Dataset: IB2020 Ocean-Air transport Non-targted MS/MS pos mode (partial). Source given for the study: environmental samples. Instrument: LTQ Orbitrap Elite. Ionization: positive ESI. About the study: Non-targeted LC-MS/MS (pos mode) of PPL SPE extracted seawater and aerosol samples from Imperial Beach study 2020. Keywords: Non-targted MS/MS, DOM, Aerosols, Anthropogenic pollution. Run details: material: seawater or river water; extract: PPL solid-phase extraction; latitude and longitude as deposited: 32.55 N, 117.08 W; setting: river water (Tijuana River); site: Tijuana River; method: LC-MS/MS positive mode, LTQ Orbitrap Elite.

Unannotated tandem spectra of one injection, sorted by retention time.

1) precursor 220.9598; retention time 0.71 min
84.9591 28
102.9697 41
120.9803 100
133.1010 5
138.9910 37
143.9961 7
147.0805 9
147.1169 6
161.0958 13
161.1324 10
175.1131 7
175.1474 7
179.0699 6
179.1059 7
189.0913 5
192.8777 7
192.9478 17
193.1581 6
203.1057 8
203.1421 11
210.8888 19
211.0269 7

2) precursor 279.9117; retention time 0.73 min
63.9280 26
64.9520 29
69.0911 23
100.0982 25
117.8898 24
120.9807 82
138.9904 37
151.0283 29
220.9387 24
224.1899 21
228.8183 37
234.0739 78
250.9404 26
252.0828 100
252.9210 26
262.0807 44
269.2318 23
274.9074 44

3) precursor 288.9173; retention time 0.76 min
84.9592 31
88.0753 8
102.9698 41
106.0857 4
120.9803 100
138.9910 46
143.9969 6
227.1999 7
229.1231 6
243.1731 10
246.9102 10
252.9986 10
256.8950 10
257.1548 5
261.1009 11
261.1372 7
264.9217 8
271.1687 25
274.9056 35
277.0959 11
279.1461 4

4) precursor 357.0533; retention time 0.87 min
233.0691 6
251.0797 4
277.0952 100
278.0985 9
357.0518 98

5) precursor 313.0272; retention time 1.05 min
163.0274 2
207.0536 8
231.0535 3
233.0692 58
251.0797 47
313.0259 100

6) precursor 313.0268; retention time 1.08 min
163.0275 4
207.0537 9
231.0538 4
233.0692 76
234.0726 6
251.0798 37
313.0260 100

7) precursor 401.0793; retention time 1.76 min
277.0952 7
321.1212 91
322.1246 10
401.0777 100

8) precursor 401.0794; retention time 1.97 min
277.0952 7
321.1213 92
322.1246 11
401.0779 100

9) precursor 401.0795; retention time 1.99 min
277.0953 6
321.1213 91
322.1247 11
401.0779 100

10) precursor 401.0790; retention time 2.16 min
277.0953 8
321.1214 94
322.1248 15
401.0780 100

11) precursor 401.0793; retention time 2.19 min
277.0954 7
321.1215 92
322.1248 12
401.0781 100

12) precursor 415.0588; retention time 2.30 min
220.1536 12
221.1568 5
264.1796 6
308.2057 6
335.1003 100
415.0567 7
